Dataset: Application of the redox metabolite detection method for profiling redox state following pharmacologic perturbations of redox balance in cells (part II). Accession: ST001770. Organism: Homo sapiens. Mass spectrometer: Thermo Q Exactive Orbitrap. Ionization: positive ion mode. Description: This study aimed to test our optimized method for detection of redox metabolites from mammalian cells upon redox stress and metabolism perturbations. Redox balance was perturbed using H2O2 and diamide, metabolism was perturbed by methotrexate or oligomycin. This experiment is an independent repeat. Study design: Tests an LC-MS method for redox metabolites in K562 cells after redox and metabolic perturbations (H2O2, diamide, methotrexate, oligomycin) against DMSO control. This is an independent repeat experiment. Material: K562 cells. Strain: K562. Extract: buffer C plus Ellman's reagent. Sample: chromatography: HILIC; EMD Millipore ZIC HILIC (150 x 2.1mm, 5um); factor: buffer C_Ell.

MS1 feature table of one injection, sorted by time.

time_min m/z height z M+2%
8.16 185.056 6.1e4 - -
8.20 344.090 8.2e5 1 -
8.20 361.207 1.6e5 - -
8.20 205.058 1.2e5 - -
8.20 213.015 1.2e5 - -
8.20 291.021 9.5e4 - -
8.20 283.139 8.8e4 - -
8.20 574.056 8.2e4 - -
8.20 280.121 7.6e4 - -
8.20 309.041 6.6e4 - -
8.20 200.103 6.3e4 - -
8.23 269.039 7.7e5 - -
8.23 259.092 6.5e5 - -
8.23 203.102 3.0e5 - -
8.23 227.102 2.2e5 - -
8.23 120.011 2.1e5 - -
8.23 276.143 1.9e5 - -
8.23 395.132 1.8e5 - -
8.23 245.112 1.7e5 - -
8.23 260.123 1.7e5 - -
8.23 97.991 1.5e5 - -
8.23 448.363 1.4e5 - -
8.23 117.066 1.1e5 - -
8.23 206.102 9.1e4 - -
8.23 545.048 8.8e4 - -
8.23 210.196 8.8e4 - -
8.23 158.096 8.5e4 - -
8.23 353.119 7.7e4 - -
8.23 163.075 7.6e4 - -
8.23 221.113 7.2e4 - -
8.23 186.076 7.1e4 - -
8.23 120.055 6.9e4 - -
8.23 620.435 6.9e4 - -
8.23 217.082 6.4e4 - -
8.23 191.111 4.9e4 - -
8.27 398.008 2.8e5 - -
8.27 254.069 1.8e5 - -
8.27 340.267 1.8e5 - -
8.27 221.042 1.6e5 - -
8.27 365.050 1.4e5 - -
8.27 319.154 1.1e5 - -
8.27 111.044 9.3e4 - -
8.27 531.051 9.1e4 - -
8.27 166.107 8.3e4 - -
8.27 411.092 8.1e4 - -
8.27 274.995 7.2e4 - -
8.27 155.106 6.1e4 - -
8.30 272.999 6.0e5 - -
8.30 229.957 5.3e5 - -
8.30 211.947 3.4e5 - -
8.30 641.010 3.2e5 - -
8.30 262.128 3.1e5 - -
8.30 90.055 2.6e5 - -
8.30 70.777 2.5e5 - -
8.30 332.075 1.6e5 - -
8.30 70.776 1.4e5 - -
8.30 322.996 1.2e5 - -
8.30 185.968 1.2e5 - -
8.30 256.092 1.2e5 - -
8.30 370.069 1.1e5 - -
8.30 139.975 1.0e5 - -
8.30 79.750 8.7e4 - -
8.30 992.943 7.1e4 - -
8.30 251.184 5.9e4 - -
8.34 552.075 3.1e5 - -
8.34 319.020 2.7e5 - -
8.34 344.993 2.3e5 - -
8.34 319.030 1.7e5 - -
8.34 165.995 1.4e5 - -
8.34 428.275 1.2e5 - -
8.34 301.978 1.1e5 - -
8.34 330.128 1.0e5 - -
8.34 576.409 9.8e4 - -
8.34 674.947 9.0e4 - -
8.34 145.170 6.5e4 - -
8.37 298.096 2.8e5 - -
8.37 235.092 2.5e5 - -
8.37 106.086 1.9e5 - -
8.37 101.107 1.2e5 - -
8.37 400.243 8.3e4 - -
8.37 102.091 7.6e4 - -
8.37 758.566 7.5e4 - -
8.41 174.087 9.3e5 - -
8.41 228.144 8.8e5 - -
8.41 339.263 8.8e5 - -
8.41 282.117 8.1e5 1 -
8.41 284.196 6.8e5 1 -
8.41 322.106 6.3e5 - -
8.41 241.129 4.9e5 - -
8.41 264.107 3.6e5 - -
8.41 383.398 3.5e5 - -
8.41 474.255 2.2e5 - -
8.41 252.143 2.1e5 - -
8.41 210.089 2.1e5 - -
8.41 236.112 2.1e5 - -
8.41 129.066 1.8e5 - -
8.41 161.096 1.8e5 - -
8.41 189.087 1.7e5 - -
8.41 521.013 1.6e5 - -
8.41 147.076 1.6e5 - -
8.41 294.054 1.5e5 - -
8.41 746.603 1.3e5 - -
8.41 308.120 1.3e5 - -
8.41 358.233 1.1e5 - -
8.41 405.188 9.7e4 - -
8.41 220.133 8.6e4 - -
8.45 364.062 1.0e6 - -
8.45 165.075 1.0e6 - -
8.45 255.118 7.6e5 - -
8.45 238.091 7.3e5 - -
8.45 233.063 6.8e5 - -
8.45 702.947 3.5e5 - -
8.45 626.239 3.3e5 - -
8.45 192.086 3.0e5 - -
8.45 200.113 2.8e5 - -
8.45 294.117 2.4e5 - -
8.45 228.107 2.1e5 - -
8.45 256.138 1.8e5 - -
8.45 433.330 1.8e5 - -
8.45 732.552 1.7e5 - -
8.45 391.283 1.4e5 - -
8.45 397.978 1.4e5 - -
8.45 787.601 1.3e5 - -
8.45 368.105 1.1e5 - -
8.45 565.998 1.1e5 - -
8.45 378.942 1.1e5 - -
8.48 362.968 9.4e5 1 -
8.48 146.081 9.0e5 - -
8.48 129.054 8.4e5 - -
8.48 219.097 6.7e5 - -
8.48 337.160 6.7e5 - -
8.48 147.065 5.9e5 - -
8.48 111.008 4.4e5 - -
8.48 299.134 4.2e5 - -
8.48 351.157 4.2e5 - -
8.48 286.149 4.0e5 - -
8.48 210.097 3.8e5 - -
8.48 212.083 3.6e5 - -
8.48 226.180 3.3e5 - -
8.48 346.124 3.0e5 - -
8.48 159.051 2.9e5 - -
8.48 111.044 2.8e5 - -
8.48 167.034 2.5e5 - -
8.48 215.016 2.4e5 - -
8.48 330.058 2.2e5 - -
8.48 349.099 2.1e5 - -
8.48 265.102 1.8e5 - -
8.48 162.039 1.7e5 - -
8.48 313.143 1.7e5 - -
8.48 244.190 1.7e5 - -
8.48 279.047 1.7e5 - -
8.48 154.086 8.7e4 - -
8.52 444.056 9.5e5 - -
8.52 191.102 8.9e5 - -
8.52 209.076 8.9e5 - -
8.52 156.029 8.6e5 - -
8.52 177.043 8.1e5 - -
8.52 342.043 8.0e5 - -
8.52 144.029 7.5e5 - -
8.52 179.040 7.4e5 - -
8.52 109.028 7.2e5 - -
8.52 448.050 7.0e5 - -
8.52 719.056 6.8e5 - -
8.52 178.071 6.5e5 - -
8.52 287.043 6.2e5 - -
8.52 231.097 5.7e5 - -
8.52 497.059 5.6e5 - -
8.52 501.053 5.3e5 - -
8.52 257.066 5.1e5 - -
8.52 148.060 4.9e5 - -
8.52 283.049 4.9e5 - -
8.52 147.029 4.6e5 - -
8.52 513.125 4.3e5 - -
8.52 442.059 4.1e5 - -
8.52 223.081 3.9e5 - -
8.52 204.086 3.7e5 - -
8.52 264.053 3.5e5 - -
8.52 414.005 3.4e5 - -
8.52 191.066 3.1e5 - -
8.52 233.026 3.0e5 - -
8.52 202.034 2.8e5 - -
8.52 181.037 2.8e5 - -
8.52 503.050 2.7e5 - -
8.52 395.046 2.7e5 - -
8.52 228.195 2.6e5 - -
8.52 360.139 2.0e5 - -
8.52 164.091 2.0e5 - -
8.52 177.095 2.0e5 - -
8.52 126.055 2.0e5 - -
8.52 128.034 2.0e5 - -
8.52 244.117 2.0e5 - -
8.52 139.050 1.8e5 - -
8.52 495.062 1.8e5 - -
8.52 115.957 1.6e5 - -
8.52 87.044 1.3e5 - -
8.55 114.055 1.0e6 - -
8.55 292.102 9.6e5 - -
8.55 285.046 9.2e5 - -
8.55 499.056 7.4e5 - -
8.55 194.084 6.4e5 - -
